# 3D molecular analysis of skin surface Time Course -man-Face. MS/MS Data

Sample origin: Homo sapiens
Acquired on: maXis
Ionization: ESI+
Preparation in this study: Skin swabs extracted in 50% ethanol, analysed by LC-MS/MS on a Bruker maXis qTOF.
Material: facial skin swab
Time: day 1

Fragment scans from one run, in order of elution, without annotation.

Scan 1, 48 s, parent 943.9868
| m/z | rel. int. |
|---|---|
| 943.985 | 999 |
| 599.501 | 428 |
| 414.972 | 341 |
| 495.929 | 293 |
| 420.847 | 278 |
| 677.972 | 278 |
| 532.052 | 254 |
| 592.873 | 230 |
| 754.119 | 230 |
| 898.585 | 230 |
| 776.761 | 222 |
| 817.889 | 214 |
| 820.988 | 214 |
| 853.972 | 214 |
| 878.698 | 214 |
| 372.925 | 182 |
| 701.377 | 151 |
| 743.933 | 119 |
| 417.713 | 103 |
| 787.291 | 48 |
| 799.653 | 40 |
| 851.703 | 40 |

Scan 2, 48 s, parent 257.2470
| m/z | rel. int. |
|---|---|
| 257.247 | 999 |
| 197.182 | 621 |
| 213.088 | 577 |
| 215.045 | 577 |
| 87.902 | 566 |
| 255.108 | 555 |
| 240.146 | 500 |
| 197.026 | 488 |
| 195.918 | 477 |
| 97.097 | 466 |
| 229.215 | 466 |
| 135.117 | 455 |
| 95.093 | 444 |
| 125.096 | 444 |
| 247.226 | 444 |
| 241.112 | 433 |
| 255.159 | 433 |
| 136.926 | 389 |
| 147.113 | 366 |
| 232.057 | 344 |
| 219.203 | 333 |
| 124.006 | 278 |
| 139.152 | 278 |

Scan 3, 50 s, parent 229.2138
| m/z | rel. int. |
|---|---|
| 111.081 | 999 |
| 153.092 | 781 |
| 96.957 | 687 |
| 139.109 | 687 |
| 182.159 | 671 |
| 120.946 | 640 |
| 118.087 | 624 |
| 158.966 | 624 |
| 210.023 | 578 |
| 210.958 | 531 |
| 111.010 | 515 |
| 187.923 | 515 |
| 197.082 | 500 |
| 212.064 | 500 |
| 213.074 | 500 |
| 153.124 | 359 |
| 120.062 | 281 |

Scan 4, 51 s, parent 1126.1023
| m/z | rel. int. |
|---|---|
| 205.098 | 999 |
| 922.012 | 542 |
| 664.971 | 440 |
| 741.628 | 423 |
| 144.083 | 406 |
| 164.134 | 398 |
| 188.072 | 398 |
| 944.017 | 390 |
| 210.057 | 372 |
| 341.946 | 372 |
| 118.059 | 356 |
| 189.073 | 356 |
| 630.165 | 356 |
| 542.066 | 347 |
| 432.523 | 322 |
| 754.174 | 322 |
| 867.449 | 313 |
| 159.089 | 305 |
| 885.254 | 279 |
| 1064.894 | 271 |
| 814.625 | 262 |
| 984.738 | 254 |
| 678.004 | 237 |
| 922.983 | 237 |
| 944.965 | 212 |
| 1114.580 | 203 |
| 1031.255 | 161 |
| 546.342 | 102 |
| 859.915 | 85 |
| 778.154 | 42 |

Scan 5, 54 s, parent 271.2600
| m/z | rel. int. |
|---|---|
| 229.213 | 999 |
| 244.234 | 413 |
| 252.942 | 396 |
| 104.078 | 388 |
| 251.248 | 371 |
| 230.215 | 363 |
| 269.244 | 355 |
| 174.064 | 297 |
| 255.197 | 297 |
| 211.204 | 289 |
| 167.108 | 272 |
| 271.257 | 256 |
| 110.106 | 173 |

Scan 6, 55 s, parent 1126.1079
| m/z | rel. int. |
|---|---|
| 205.095 | 999 |
| 188.068 | 776 |
| 764.968 | 508 |
| 163.981 | 410 |
| 649.369 | 410 |
| 708.765 | 401 |
| 1053.596 | 401 |
| 203.140 | 384 |
| 513.040 | 375 |
| 147.060 | 357 |
| 424.772 | 339 |
| 206.098 | 330 |
| 239.129 | 312 |
| 944.016 | 312 |
| 921.992 | 303 |
| 644.924 | 277 |
| 661.096 | 268 |
| 923.038 | 250 |
| 790.041 | 205 |
| 944.988 | 134 |
| 917.579 | 107 |
| 768.777 | 89 |
| 331.994 | 54 |
| 1015.648 | 45 |

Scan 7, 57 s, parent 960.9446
| m/z | rel. int. |
|---|---|
| 400.919 | 999 |
| 680.821 | 833 |
| 433.877 | 814 |
| 428.904 | 759 |
| 464.981 | 759 |
| 721.475 | 703 |
| 791.513 | 703 |
| 641.114 | 685 |
| 803.981 | 685 |
| 794.394 | 666 |
| 518.981 | 629 |
| 957.993 | 574 |
| 570.672 | 555 |
| 695.848 | 500 |
| 943.968 | 444 |
| 732.842 | 426 |
| 699.549 | 407 |
| 958.164 | 278 |
| 421.033 | 93 |

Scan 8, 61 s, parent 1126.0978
| m/z | rel. int. |
|---|---|
| 205.098 | 999 |
| 922.012 | 804 |
| 848.874 | 416 |
| 146.058 | 389 |
| 873.356 | 354 |
| 130.053 | 336 |
| 159.084 | 336 |
| 655.821 | 336 |
| 1102.341 | 336 |
| 188.068 | 327 |
| 748.822 | 318 |
| 206.098 | 292 |
| 209.081 | 283 |
| 923.012 | 283 |
| 880.186 | 265 |
| 938.984 | 265 |
| 204.035 | 256 |
| 772.883 | 256 |
| 1109.058 | 256 |
| 938.789 | 248 |
| 175.008 | 239 |
| 921.972 | 221 |
| 790.002 | 203 |
| 825.020 | 177 |
| 678.999 | 124 |
| 189.188 | 97 |
| 645.298 | 97 |
| 943.992 | 88 |
| 919.250 | 71 |
| 99.046 | 53 |
| 123.046 | 53 |

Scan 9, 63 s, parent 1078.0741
| m/z | rel. int. |
|---|---|
| 157.082 | 999 |
| 1023.058 | 314 |
| 362.191 | 290 |
| 680.343 | 278 |
| 879.000 | 278 |
| 928.506 | 265 |
| 943.979 | 240 |
| 896.529 | 234 |
| 188.084 | 216 |
| 786.761 | 216 |
| 919.431 | 204 |
| 1022.950 | 166 |
| 924.308 | 160 |
| 962.173 | 160 |
| 900.126 | 80 |
| 175.118 | 68 |
| 681.153 | 55 |
| 194.128 | 37 |

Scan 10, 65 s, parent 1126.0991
| m/z | rel. int. |
|---|---|
| 922.001 | 999 |
| 205.097 | 590 |
| 188.066 | 480 |
| 933.863 | 376 |
| 189.070 | 318 |
| 206.104 | 318 |
| 321.964 | 285 |
| 888.484 | 253 |
| 132.099 | 234 |
| 112.928 | 221 |
| 890.431 | 221 |
| 930.041 | 201 |
| 146.058 | 195 |
| 1082.508 | 195 |
| 681.969 | 175 |
| 1064.978 | 175 |
| 811.204 | 169 |
| 691.702 | 162 |
| 157.192 | 156 |
| 923.978 | 156 |
| 1011.917 | 156 |
| 1108.403 | 156 |
| 325.247 | 143 |
| 995.918 | 143 |
| 943.974 | 136 |
| 1089.717 | 136 |
| 944.023 | 130 |
| 936.644 | 117 |
| 727.582 | 39 |

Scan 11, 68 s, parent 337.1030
| m/z | rel. int. |
|---|---|
| 91.055 | 999 |
| 221.085 | 824 |
| 335.232 | 806 |
| 276.050 | 789 |
| 299.146 | 771 |
| 277.139 | 631 |
| 219.056 | 614 |
| 311.178 | 561 |
| 273.118 | 473 |
| 280.929 | 403 |

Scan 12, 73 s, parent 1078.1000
| m/z | rel. int. |
|---|---|
| 157.086 | 999 |
| 873.556 | 328 |
| 191.878 | 314 |
| 695.948 | 307 |
| 970.457 | 265 |
| 742.485 | 259 |
| 344.124 | 251 |
| 1038.900 | 245 |
| 158.089 | 224 |
| 700.023 | 217 |
| 159.967 | 210 |
| 976.916 | 210 |
| 501.561 | 189 |
| 1072.278 | 168 |
| 636.852 | 154 |
| 883.040 | 147 |
| 1056.946 | 140 |
| 329.153 | 126 |
| 874.179 | 112 |
| 744.335 | 105 |
| 883.289 | 84 |
| 768.904 | 70 |

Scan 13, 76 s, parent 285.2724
| m/z | rel. int. |
|---|---|
| 257.245 | 999 |
| 258.245 | 700 |
| 117.088 | 478 |
| 272.080 | 461 |
| 174.100 | 444 |
| 262.169 | 444 |
| 266.054 | 444 |
| 247.170 | 427 |
| 259.081 | 418 |
| 109.104 | 401 |
| 201.176 | 401 |
| 231.128 | 401 |
| 271.063 | 401 |
| 243.240 | 384 |
| 125.139 | 376 |
| 138.990 | 376 |
| 213.167 | 376 |
| 244.228 | 376 |
| 200.173 | 359 |
| 91.053 | 350 |
| 102.023 | 341 |
| 190.038 | 341 |
| 184.123 | 333 |
| 221.191 | 333 |
| 237.240 | 333 |
| 224.999 | 324 |
| 135.120 | 299 |
| 209.193 | 299 |
| 224.084 | 299 |
| 139.114 | 290 |
| 283.131 | 290 |
| 116.071 | 282 |
| 113.062 | 273 |
| 229.123 | 273 |
| 248.244 | 256 |
| 131.108 | 248 |

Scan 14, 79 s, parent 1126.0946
| m/z | rel. int. |
|---|---|
| 188.073 | 999 |
| 205.094 | 547 |
| 921.992 | 509 |
| 146.059 | 240 |
| 662.612 | 240 |
| 747.738 | 236 |
| 789.996 | 212 |
| 525.353 | 203 |
| 647.337 | 189 |
| 821.120 | 189 |
| 943.982 | 170 |
| 842.519 | 165 |
| 894.938 | 165 |
| 189.076 | 155 |
| 1084.441 | 146 |
| 718.932 | 137 |
| 622.857 | 122 |
| 833.123 | 118 |
| 922.971 | 118 |
| 430.765 | 108 |
| 139.925 | 104 |
| 685.857 | 99 |
| 835.756 | 99 |
| 881.615 | 99 |
| 970.928 | 94 |
| 980.807 | 94 |
| 988.752 | 94 |
| 902.820 | 66 |
| 488.010 | 61 |
| 501.788 | 57 |
| 925.397 | 47 |
| 946.164 | 28 |
| 799.034 | 24 |

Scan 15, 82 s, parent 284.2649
| m/z | rel. int. |
|---|---|
| 257.245 | 999 |
| 237.220 | 795 |
| 247.245 | 704 |
| 243.227 | 659 |
| 219.214 | 556 |
| 145.124 | 500 |
| 265.246 | 500 |
| 233.205 | 477 |
| 120.841 | 454 |
| 203.773 | 443 |
| 137.110 | 420 |
| 244.237 | 409 |
| 205.861 | 386 |
| 238.216 | 307 |
| 226.072 | 261 |
| 191.184 | 250 |
| 282.269 | 204 |
| 146.920 | 136 |
| 256.962 | 125 |

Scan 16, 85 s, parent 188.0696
| m/z | rel. int. |
|---|---|
| 188.067 | 999 |
| 146.060 | 483 |
| 116.057 | 473 |
| 118.064 | 457 |
| 80.107 | 290 |
| 145.001 | 269 |
| 146.956 | 247 |
| 117.056 | 242 |
| 125.986 | 242 |
| 128.043 | 242 |
| 169.082 | 231 |
| 129.935 | 226 |
| 143.074 | 210 |
| 145.957 | 210 |
| 113.066 | 199 |
| 142.064 | 193 |
| 170.056 | 188 |
| 115.055 | 118 |

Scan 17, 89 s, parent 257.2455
| m/z | rel. int. |
|---|---|
| 257.246 | 999 |
| 254.149 | 487 |
| 237.946 | 471 |
| 229.222 | 430 |
| 81.908 | 422 |
| 133.016 | 406 |
| 137.149 | 406 |
| 136.035 | 390 |
| 237.219 | 382 |
| 196.911 | 374 |
| 111.079 | 357 |
| 157.115 | 341 |
| 121.097 | 325 |
| 230.076 | 309 |
| 238.228 | 284 |
| 247.232 | 268 |
| 255.229 | 268 |
| 255.092 | 235 |
| 252.142 | 211 |
| 219.198 | 130 |
| 238.935 | 122 |

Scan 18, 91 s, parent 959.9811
| m/z | rel. int. |
|---|---|
| 914.923 | 999 |
| 800.768 | 974 |
| 624.960 | 926 |
| 902.928 | 926 |
| 689.892 | 877 |
| 851.160 | 852 |
| 862.123 | 852 |
| 920.916 | 731 |
| 790.002 | 682 |
| 958.016 | 536 |
| 718.169 | 463 |
| 710.446 | 317 |
| 266.151 | 171 |
| 325.016 | 122 |

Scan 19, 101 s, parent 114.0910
| m/z | rel. int. |
|---|---|
| 114.091 | 999 |
| 96.083 | 540 |
| 98.056 | 347 |

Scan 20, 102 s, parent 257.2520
| m/z | rel. int. |
|---|---|
| 257.252 | 999 |
| 237.220 | 478 |
| 155.138 | 413 |
| 149.133 | 369 |
| 188.017 | 362 |
| 97.063 | 340 |
| 213.077 | 340 |
| 255.128 | 340 |
| 167.142 | 326 |
| 189.199 | 326 |
| 159.132 | 319 |
| 250.035 | 319 |
| 196.094 | 304 |
| 238.222 | 304 |
| 139.112 | 297 |
| 171.177 | 290 |
| 219.212 | 290 |
| 242.006 | 290 |
| 229.214 | 282 |
| 201.917 | 275 |
| 219.133 | 275 |
| 220.213 | 275 |
| 163.068 | 261 |
| 103.077 | 239 |
| 221.769 | 203 |
| 229.087 | 195 |
| 181.159 | 138 |
| 221.064 | 94 |
| 157.115 | 72 |

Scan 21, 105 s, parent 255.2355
| m/z | rel. int. |
|---|---|
| 207.945 | 999 |
| 185.996 | 925 |
| 219.171 | 906 |
| 236.995 | 888 |
| 153.136 | 833 |
| 219.201 | 833 |
| 173.023 | 796 |
| 220.213 | 777 |
| 229.213 | 759 |
| 215.200 | 703 |
| 193.923 | 647 |
| 193.973 | 629 |
| 209.190 | 592 |
| 237.216 | 574 |
| 239.157 | 537 |
| 192.184 | 444 |
| 214.987 | 426 |
| 135.120 | 314 |
| 239.240 | 259 |

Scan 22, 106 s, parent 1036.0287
| m/z | rel. int. |
|---|---|
| 943.981 | 999 |
| 115.041 | 608 |
| 589.597 | 366 |
| 187.062 | 358 |
| 428.007 | 350 |
| 786.387 | 325 |
| 987.483 | 266 |
| 674.573 | 258 |
| 945.020 | 241 |
| 616.185 | 233 |
| 703.804 | 225 |
| 978.510 | 216 |
| 696.841 | 191 |
| 748.790 | 183 |
| 96.030 | 42 |
| 310.235 | 42 |
| 582.267 | 42 |
| 728.879 | 42 |

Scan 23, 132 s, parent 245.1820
| m/z | rel. int. |
|---|---|
| 102.039 | 999 |
| 132.099 | 963 |
| 245.181 | 785 |
| 220.083 | 767 |
| 107.043 | 750 |
| 226.216 | 750 |
| 197.126 | 731 |
| 199.073 | 678 |
| 243.119 | 642 |
| 109.106 | 607 |
| 199.177 | 607 |
| 197.764 | 339 |
| 161.928 | 161 |

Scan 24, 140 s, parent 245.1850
| m/z | rel. int. |
|---|---|
| 132.097 | 999 |
| 243.132 | 722 |
| 197.135 | 705 |
| 245.187 | 672 |
| 243.172 | 495 |
| 171.112 | 428 |
| 112.071 | 411 |
| 230.018 | 403 |
| 188.029 | 395 |
| 198.138 | 395 |
| 226.225 | 386 |
| 115.054 | 378 |
| 227.220 | 378 |
| 134.053 | 369 |
| 110.066 | 344 |
| 228.118 | 344 |
| 96.989 | 336 |
| 230.222 | 327 |
| 135.847 | 311 |
| 173.122 | 311 |
| 187.089 | 311 |
| 225.125 | 311 |
| 130.067 | 294 |
| 150.100 | 285 |
| 201.973 | 277 |
| 197.037 | 269 |
| 201.081 | 269 |
| 131.001 | 260 |
| 215.197 | 260 |
| 138.054 | 252 |
| 243.234 | 252 |
| 224.868 | 227 |
| 233.080 | 210 |

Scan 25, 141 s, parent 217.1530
| m/z | rel. int. |
|---|---|
| 215.120 | 999 |
| 192.038 | 627 |
| 139.072 | 615 |
| 113.963 | 592 |
| 183.103 | 534 |
| 189.027 | 523 |
| 143.078 | 511 |
| 146.140 | 511 |
| 206.101 | 500 |
| 153.085 | 418 |
| 121.097 | 395 |
| 159.964 | 383 |
| 215.182 | 372 |
| 189.049 | 186 |
| 124.914 | 139 |
| 160.040 | 105 |
| 140.050 | 70 |

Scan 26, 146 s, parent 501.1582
| m/z | rel. int. |
|---|---|
| 501.158 | 999 |
| 229.078 | 367 |
| 344.157 | 347 |
| 485.823 | 340 |
| 441.279 | 333 |
| 479.239 | 320 |
| 234.023 | 313 |
| 211.169 | 299 |
| 239.092 | 292 |
| 392.713 | 285 |
| 495.947 | 279 |
| 472.215 | 272 |
| 304.158 | 231 |
| 75.020 | 224 |
| 354.105 | 217 |
| 272.083 | 211 |
| 405.291 | 204 |
| 243.107 | 190 |
| 373.136 | 190 |
| 443.255 | 170 |
| 307.258 | 156 |
| 197.124 | 150 |
| 272.106 | 116 |
| 469.223 | 95 |

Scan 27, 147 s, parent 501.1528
| m/z | rel. int. |
|---|---|
| 457.075 | 999 |
| 272.162 | 907 |
| 244.922 | 888 |
| 398.238 | 870 |
| 287.202 | 851 |
| 271.086 | 833 |
| 486.222 | 833 |
| 499.192 | 833 |
| 149.138 | 814 |
| 243.128 | 759 |
| 281.129 | 740 |
| 459.218 | 740 |
| 257.080 | 722 |
| 358.150 | 685 |
| 441.212 | 666 |
| 499.236 | 666 |
| 241.026 | 592 |
| 309.674 | 574 |
| 462.067 | 574 |
| 498.321 | 500 |
| 461.909 | 481 |
| 257.137 | 463 |
| 159.112 | 389 |
| 453.186 | 389 |
| 496.514 | 370 |
| 261.139 | 296 |
| 376.172 | 296 |
| 452.525 | 278 |
| 469.679 | 185 |
| 316.932 | 93 |

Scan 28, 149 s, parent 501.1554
| m/z | rel. int. |
|---|---|
| 501.156 | 999 |
| 498.863 | 440 |
| 498.899 | 418 |
| 478.847 | 403 |
| 465.321 | 388 |
| 417.274 | 328 |
| 451.066 | 328 |
| 185.056 | 320 |
| 496.781 | 313 |
| 458.174 | 283 |
| 499.232 | 283 |
| 443.117 | 268 |
| 498.166 | 261 |
| 499.183 | 261 |
| 137.082 | 253 |
| 273.151 | 253 |
| 386.189 | 253 |
| 307.147 | 239 |
| 333.097 | 239 |
| 429.028 | 216 |
| 476.498 | 209 |
| 480.276 | 201 |
| 485.941 | 201 |
| 486.665 | 201 |
| 393.798 | 194 |
| 249.771 | 164 |
| 369.129 | 164 |
| 407.164 | 157 |
| 181.046 | 142 |
| 479.526 | 142 |
| 479.138 | 97 |
| 193.993 | 89 |
| 477.328 | 89 |
| 461.204 | 82 |

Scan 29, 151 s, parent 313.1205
| m/z | rel. int. |
|---|---|
| 255.150 | 999 |
| 211.126 | 935 |
| 169.064 | 870 |
| 215.121 | 870 |
| 137.098 | 806 |
| 231.115 | 774 |
| 194.009 | 758 |
| 277.209 | 758 |
| 279.138 | 725 |
| 289.209 | 725 |
| 311.284 | 693 |
| 211.083 | 677 |
| 271.267 | 580 |
| 205.094 | 548 |
| 237.108 | 532 |
| 172.787 | 516 |
| 177.057 | 516 |
| 311.133 | 467 |
| 277.129 | 451 |
| 311.308 | 403 |
| 205.128 | 338 |

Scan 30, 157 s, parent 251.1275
| m/z | rel. int. |
|---|---|
| 251.125 | 999 |
| 222.745 | 504 |
| 231.121 | 412 |
| 195.036 | 376 |
| 171.993 | 330 |
| 121.082 | 312 |
| 103.053 | 302 |
| 194.112 | 302 |
| 154.135 | 293 |
| 248.997 | 229 |
| 172.071 | 147 |

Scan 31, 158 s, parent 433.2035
| m/z | rel. int. |
|---|---|
| 433.199 | 999 |
| 424.780 | 571 |
| 416.291 | 500 |
| 289.070 | 489 |
| 430.200 | 489 |
| 119.950 | 479 |
| 317.094 | 479 |
| 324.910 | 459 |
| 431.256 | 459 |
| 156.900 | 449 |
| 430.662 | 438 |
| 285.179 | 408 |
| 430.249 | 398 |
| 132.979 | 387 |
| 345.162 | 387 |
| 115.083 | 367 |
| 219.065 | 357 |
| 431.203 | 357 |
| 193.079 | 347 |
| 273.112 | 347 |
| 240.936 | 336 |
| 245.967 | 336 |
| 391.184 | 336 |
| 213.164 | 316 |
| 362.241 | 306 |
| 230.118 | 296 |
| 375.103 | 265 |
| 265.139 | 255 |
| 282.048 | 255 |
| 414.186 | 255 |
| 389.042 | 245 |
| 253.192 | 194 |
| 320.908 | 133 |
| 365.019 | 102 |

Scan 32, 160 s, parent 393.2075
| m/z | rel. int. |
|---|---|
| 393.209 | 999 |
| 228.133 | 165 |
| 289.985 | 124 |
| 120.081 | 119 |
| 358.207 | 117 |
| 319.875 | 109 |
| 361.177 | 107 |
| 200.232 | 105 |
| 327.099 | 105 |
| 152.954 | 101 |
| 210.132 | 101 |
| 370.208 | 101 |
| 308.117 | 99 |
| 347.162 | 97 |
| 198.123 | 95 |
| 105.965 | 91 |
| 300.128 | 91 |
| 349.089 | 91 |
| 167.098 | 89 |
| 345.181 | 89 |
| 259.149 | 87 |
| 368.148 | 87 |
| 379.166 | 87 |
| 237.151 | 86 |
| 377.180 | 86 |
| 386.244 | 86 |
| 391.275 | 86 |
| 238.118 | 84 |
| 166.086 | 82 |
| 199.096 | 82 |
| 277.159 | 80 |
| 290.171 | 80 |
| 167.044 | 78 |
| 262.121 | 78 |
| 298.142 | 78 |
| 376.149 | 78 |

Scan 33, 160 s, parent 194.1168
| m/z | rel. int. |
|---|---|
| 120.079 | 999 |
| 194.113 | 508 |
| 105.075 | 284 |
| 154.967 | 268 |
| 192.101 | 246 |
| 128.984 | 229 |
| 153.077 | 202 |
| 167.080 | 197 |
| 135.064 | 186 |
| 175.095 | 164 |

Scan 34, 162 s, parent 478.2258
| m/z | rel. int. |
|---|---|
| 447.190 | 999 |
| 126.096 | 881 |
| 338.707 | 847 |
| 434.699 | 847 |
| 139.041 | 813 |
| 303.176 | 779 |
| 430.675 | 779 |
| 433.160 | 779 |
| 225.917 | 762 |
| 434.213 | 762 |
| 476.310 | 762 |
| 315.179 | 745 |
| 157.102 | 728 |
| 216.039 | 728 |
| 462.205 | 711 |
| 264.126 | 677 |
| 408.990 | 677 |
| 423.239 | 677 |
| 300.355 | 610 |
| 475.318 | 610 |
| 216.123 | 593 |
| 250.908 | 559 |
| 475.286 | 559 |
| 478.229 | 508 |
| 326.882 | 491 |
| 459.278 | 474 |
| 103.063 | 390 |
| 329.143 | 356 |
| 388.991 | 356 |
| 458.247 | 339 |
| 474.402 | 254 |

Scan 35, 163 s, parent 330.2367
| m/z | rel. int. |
|---|---|
| 199.143 | 999 |
| 171.148 | 598 |
| 139.831 | 523 |
| 200.153 | 504 |
| 142.050 | 476 |
| 78.879 | 448 |
| 185.085 | 439 |
| 212.078 | 420 |
| 251.087 | 420 |
| 201.114 | 401 |
| 297.194 | 392 |
| 185.164 | 383 |
| 269.107 | 383 |
| 314.148 | 373 |
| 173.131 | 364 |
| 271.165 | 364 |
| 163.979 | 355 |
| 184.001 | 355 |
| 161.015 | 345 |
| 231.167 | 345 |
| 303.176 | 318 |
| 137.098 | 290 |
| 311.203 | 290 |
| 304.186 | 280 |
| 203.109 | 261 |

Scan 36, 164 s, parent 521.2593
| m/z | rel. int. |
|---|---|
| 521.254 | 999 |
| 480.468 | 712 |
| 331.088 | 431 |
| 120.155 | 424 |
| 450.116 | 402 |
| 309.100 | 395 |
| 518.270 | 367 |
| 433.107 | 359 |
| 513.478 | 359 |
| 514.959 | 352 |
| 173.138 | 345 |
| 498.499 | 345 |
| 345.122 | 338 |
| 515.957 | 338 |
| 389.144 | 323 |
| 311.143 | 309 |
| 465.535 | 309 |
| 186.124 | 302 |
| 503.274 | 295 |
| 216.080 | 266 |
| 251.128 | 266 |
| 311.006 | 266 |
| 247.934 | 259 |
| 343.158 | 237 |
| 428.155 | 230 |
| 430.956 | 230 |
| 267.152 | 223 |
| 283.152 | 223 |
| 498.703 | 223 |
| 336.148 | 216 |
| 341.203 | 216 |
| 415.252 | 216 |
| 519.247 | 216 |
| 506.745 | 201 |
| 200.114 | 187 |
| 383.067 | 187 |

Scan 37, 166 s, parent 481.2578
| m/z | rel. int. |
|---|---|
| 481.258 | 999 |
| 431.204 | 394 |
| 418.735 | 365 |
| 479.250 | 337 |
| 407.932 | 331 |
| 315.123 | 325 |
| 197.043 | 314 |
| 198.137 | 308 |
| 247.114 | 308 |
| 295.204 | 303 |
| 180.110 | 285 |
| 330.679 | 285 |
| 263.153 | 280 |
| 278.141 | 280 |
| 471.727 | 268 |
| 305.131 | 251 |
| 479.293 | 245 |
| 219.121 | 240 |
| 478.227 | 223 |
| 270.183 | 205 |
| 255.089 | 194 |
| 251.769 | 183 |
| 107.047 | 177 |
| 279.138 | 177 |
| 285.101 | 177 |
| 325.197 | 177 |
| 477.902 | 177 |
| 133.043 | 171 |
| 235.099 | 166 |
| 277.120 | 154 |
| 351.063 | 126 |
| 457.021 | 80 |

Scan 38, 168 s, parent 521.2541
| m/z | rel. int. |
|---|---|
| 521.256 | 999 |
| 519.752 | 207 |
| 239.089 | 195 |
| 169.916 | 173 |
| 494.746 | 164 |
| 443.879 | 161 |
| 499.988 | 161 |
| 97.124 | 152 |
| 519.120 | 145 |
| 443.041 | 136 |
| 324.046 | 133 |
| 171.078 | 124 |
| 238.078 | 121 |
| 281.130 | 118 |
| 427.093 | 118 |
| 454.670 | 118 |
| 506.247 | 118 |
| 344.010 | 111 |
| 333.326 | 108 |
| 392.184 | 108 |
| 480.477 | 108 |
| 318.179 | 105 |
| 245.078 | 102 |
| 321.068 | 102 |
| 468.033 | 102 |
| 249.120 | 96 |
| 277.113 | 96 |
| 393.222 | 93 |
| 477.132 | 93 |
| 501.253 | 93 |
| 345.214 | 90 |
| 507.197 | 87 |
| 467.173 | 84 |
| 373.025 | 77 |

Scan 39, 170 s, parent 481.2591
| m/z | rel. int. |
|---|---|
| 481.262 | 999 |
| 315.119 | 432 |
| 479.744 | 335 |
| 281.133 | 275 |
| 393.186 | 265 |
| 428.196 | 254 |
| 211.016 | 238 |
| 219.106 | 238 |
| 243.063 | 238 |
| 479.251 | 216 |
| 463.163 | 211 |
| 365.194 | 205 |
| 474.172 | 205 |
| 181.051 | 200 |
| 213.082 | 200 |
| 478.986 | 200 |
| 247.145 | 189 |
| 137.051 | 184 |
| 175.131 | 178 |
| 311.087 | 173 |
| 325.089 | 173 |
| 479.326 | 173 |
| 204.126 | 167 |
| 307.157 | 151 |
| 343.106 | 146 |
| 267.881 | 140 |
| 425.917 | 81 |

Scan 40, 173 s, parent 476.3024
| m/z | rel. int. |
|---|---|
| 459.281 | 999 |
| 420.219 | 399 |
| 400.286 | 327 |
| 415.195 | 315 |
| 285.112 | 303 |
| 474.302 | 280 |
| 378.205 | 274 |
| 176.113 | 268 |
| 229.159 | 262 |
| 308.138 | 262 |
| 371.217 | 262 |
| 385.165 | 262 |
| 133.089 | 256 |
| 207.062 | 256 |
| 338.140 | 256 |
| 279.124 | 250 |
| 329.042 | 244 |
| 375.034 | 244 |
| 474.263 | 244 |
| 211.071 | 226 |
| 215.039 | 226 |
| 265.168 | 226 |
| 251.094 | 220 |
| 390.791 | 220 |
| 450.331 | 220 |
| 383.172 | 214 |
| 358.184 | 208 |
| 474.146 | 208 |
| 133.066 | 202 |
| 221.141 | 196 |
| 277.034 | 184 |
| 283.139 | 184 |
| 415.252 | 178 |
| 251.135 | 172 |
| 450.281 | 172 |
| 196.030 | 166 |
